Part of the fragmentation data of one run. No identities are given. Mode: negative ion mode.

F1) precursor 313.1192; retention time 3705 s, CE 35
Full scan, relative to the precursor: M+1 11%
Product m/z	269.158	285.188	295.182
RelativeIntensity	10000	348	539

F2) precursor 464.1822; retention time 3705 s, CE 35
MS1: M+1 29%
Product m/z	253.215	376.367	420.340	428.146
RelativeIntensity	211	1089	10000	244

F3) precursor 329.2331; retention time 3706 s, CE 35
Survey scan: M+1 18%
Product m/z	127.051	139.090	154.951	157.070	171.036	183.170	185.191	197.027	199.136	201.172	209.070	211.181	229.101	291.321	293.259	309.323	311.240
RelativeIntensity	239	458	309	329	10000	389	385	217	210	428	353	3813	6924	399	3333	947	5415

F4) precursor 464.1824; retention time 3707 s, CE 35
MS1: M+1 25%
Product m/z	376.274	420.274	428.200
RelativeIntensity	900	10000	229

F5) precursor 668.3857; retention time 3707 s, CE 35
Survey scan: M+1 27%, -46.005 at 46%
Product m/z	351.293	435.029	491.138	492.494	590.201	592.022	600.750	608.338	610.024	622.421	630.052	638.446	649.702	650.373	651.479
RelativeIntensity	242	228	453	300	523	447	560	689	211	10000	209	244	412	617	308

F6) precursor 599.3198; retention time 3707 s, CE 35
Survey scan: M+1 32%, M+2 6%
Product m/z	223.066	241.026	283.355	315.129	419.285	436.318	437.389	508.661	511.324	545.333	553.015	554.220	555.284	560.992	563.121	580.505	581.390	596.721
RelativeIntensity	710	2274	10000	2058	2949	840	242	258	216	432	410	341	1282	206	225	378	390	225

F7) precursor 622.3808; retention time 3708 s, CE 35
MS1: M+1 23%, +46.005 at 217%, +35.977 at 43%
Product m/z	246.826	298.267	340.144	351.407	440.075	448.477	460.388	502.424	537.601	538.754	549.626	556.590	558.212	576.264	586.163	592.576	604.242	608.132
RelativeIntensity	1896	3735	3647	2856	2258	1350	9800	3770	1506	2250	1674	2363	1537	5454	10000	3652	1508	2260

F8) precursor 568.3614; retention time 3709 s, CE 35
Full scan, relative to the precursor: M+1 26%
Product m/z	508.389
RelativeIntensity	10000

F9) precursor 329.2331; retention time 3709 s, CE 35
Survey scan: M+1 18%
Product m/z	125.075	127.085	139.117	157.051	171.145	183.064	185.148	193.151	197.177	201.158	209.243	211.194	213.097	229.204	291.324	293.332	309.256	311.212
RelativeIntensity	317	324	428	362	10000	311	343	317	225	541	458	3723	291	7183	599	3118	836	5024

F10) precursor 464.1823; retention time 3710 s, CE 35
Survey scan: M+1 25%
Product m/z	376.248	420.339
RelativeIntensity	822	10000

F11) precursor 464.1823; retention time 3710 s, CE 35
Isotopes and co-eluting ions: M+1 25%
Product m/z	376.294	377.425	420.344	421.289	447.335
RelativeIntensity	578	1077	8271	10000	255

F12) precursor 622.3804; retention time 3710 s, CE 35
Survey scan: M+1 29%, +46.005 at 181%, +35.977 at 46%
Product m/z	448.537	454.983	458.062	460.483	496.007	503.418	507.531	550.366	562.427	576.049	577.214	577.820	579.539	584.136	585.130	592.276	603.952	604.679
RelativeIntensity	2876	2021	4011	5879	3733	2324	1864	4495	2720	2947	3853	2527	2717	3608	4651	2368	10000	4199

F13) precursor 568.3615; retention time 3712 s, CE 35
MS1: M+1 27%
Product m/z	508.375
RelativeIntensity	10000

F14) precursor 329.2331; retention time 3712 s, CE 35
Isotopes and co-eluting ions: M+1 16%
Product m/z	127.080	139.061	155.068	157.143	171.062	183.078	185.104	197.112	199.143	201.234	209.104	211.108	213.138	229.205	291.235	293.264	309.344	311.253
RelativeIntensity	396	339	230	392	10000	424	269	278	361	367	393	5947	224	9995	560	3728	792	6104

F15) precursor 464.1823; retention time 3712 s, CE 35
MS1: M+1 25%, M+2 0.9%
Product m/z	253.289	376.283	377.326	420.248	421.270
RelativeIntensity	211	922	832	9482	10000

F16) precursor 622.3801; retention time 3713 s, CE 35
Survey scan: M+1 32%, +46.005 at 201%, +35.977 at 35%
Product m/z	313.390	384.242	430.185	442.341	460.328	486.032	502.675	512.212	534.147	542.108	563.096	574.866	576.505	578.245	584.220	603.470	604.315	605.319
RelativeIntensity	1720	1779	2544	1014	8179	1225	979	2117	2499	1506	3418	4873	4717	2114	3743	1711	10000	2754

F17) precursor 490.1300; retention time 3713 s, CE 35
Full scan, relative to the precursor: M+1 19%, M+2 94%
Product m/z	454.223	455.343
RelativeIntensity	10000	210

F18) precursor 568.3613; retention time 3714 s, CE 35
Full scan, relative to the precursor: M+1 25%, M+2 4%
Product m/z	508.390
RelativeIntensity	10000

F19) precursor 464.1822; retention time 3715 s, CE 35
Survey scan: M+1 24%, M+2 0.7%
Product m/z	253.224	376.327	377.338	420.320	421.247
RelativeIntensity	217	841	588	10000	6270

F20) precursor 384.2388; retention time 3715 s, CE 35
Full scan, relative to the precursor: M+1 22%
Product m/z	247.232	248.311	291.279	304.281	309.275	310.266	322.316	323.400	327.326	340.351	341.341	350.216	366.285	367.328
RelativeIntensity	1256	353	776	211	10000	2703	516	228	491	1316	523	294	3713	1650

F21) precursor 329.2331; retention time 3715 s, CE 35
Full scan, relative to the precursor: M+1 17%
Product m/z	171.112	172.092	183.060	184.116	185.192	210.106	211.139	212.158	229.130	230.145	292.286	293.321	294.262	309.326	310.375	311.295	312.277	313.280
RelativeIntensity	6162	3010	761	508	564	615	5767	3613	10000	7529	645	2379	3560	618	1001	4861	5293	674

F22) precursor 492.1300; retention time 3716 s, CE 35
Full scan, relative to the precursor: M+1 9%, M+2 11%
Product m/z	445.400	446.277	448.281	453.663	454.284	455.415	456.313	457.420	474.210
RelativeIntensity	401	405	919	468	4351	985	10000	301	465

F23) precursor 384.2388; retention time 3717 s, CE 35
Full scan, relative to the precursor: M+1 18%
Product m/z	247.215	248.262	291.233	292.349	304.281	309.257	310.241	322.278	327.305	340.309	341.322	348.270	366.294	367.310
RelativeIntensity	1559	502	767	295	232	10000	3259	440	453	1639	594	231	4023	1350

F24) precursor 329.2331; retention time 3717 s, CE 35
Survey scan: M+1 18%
Product m/z	138.872	171.045	172.096	183.173	201.039	210.194	211.158	212.133	229.105	230.113	286.226	293.268	294.340	309.329	310.190	311.268	312.258	316.043
RelativeIntensity	660	5698	3845	702	1122	528	7183	6133	10000	8511	524	1465	5356	754	1257	3667	8081	721

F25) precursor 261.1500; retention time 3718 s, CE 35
Product m/z	243.154
RelativeIntensity	10000

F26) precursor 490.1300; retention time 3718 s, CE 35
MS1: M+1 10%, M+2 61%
Product m/z	443.457	452.261	454.198	455.356	471.998
RelativeIntensity	261	308	10000	290	264

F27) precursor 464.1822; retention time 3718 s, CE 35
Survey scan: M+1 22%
Product m/z	378.363	420.266	421.273	422.244	430.184
RelativeIntensity	855	1105	5640	10000	327

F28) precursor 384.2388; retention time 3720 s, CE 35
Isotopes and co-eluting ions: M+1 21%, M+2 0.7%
Product m/z	247.223	291.275	309.274	322.278	327.234	340.415	348.386	366.298
RelativeIntensity	1494	703	10000	670	636	1498	204	4138

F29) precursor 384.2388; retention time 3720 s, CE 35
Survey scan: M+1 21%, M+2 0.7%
Product m/z	247.229	248.222	291.250	292.290	304.247	309.290	310.272	322.257	327.292	340.342	341.328	348.329	366.300	367.264
RelativeIntensity	1406	389	930	276	289	10000	3030	667	459	1464	565	214	4243	1689

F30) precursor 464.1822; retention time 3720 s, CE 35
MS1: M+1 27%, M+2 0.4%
Product m/z	254.151	377.277	378.396	421.265	422.265	430.193
RelativeIntensity	211	834	637	7603	10000	314

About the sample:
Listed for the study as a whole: food metagenome, blank sample
MS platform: LTQ-FT (Thermo Fisher Scientific)
This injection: food: Pork sausage Vienna; organism: food metagenome
Data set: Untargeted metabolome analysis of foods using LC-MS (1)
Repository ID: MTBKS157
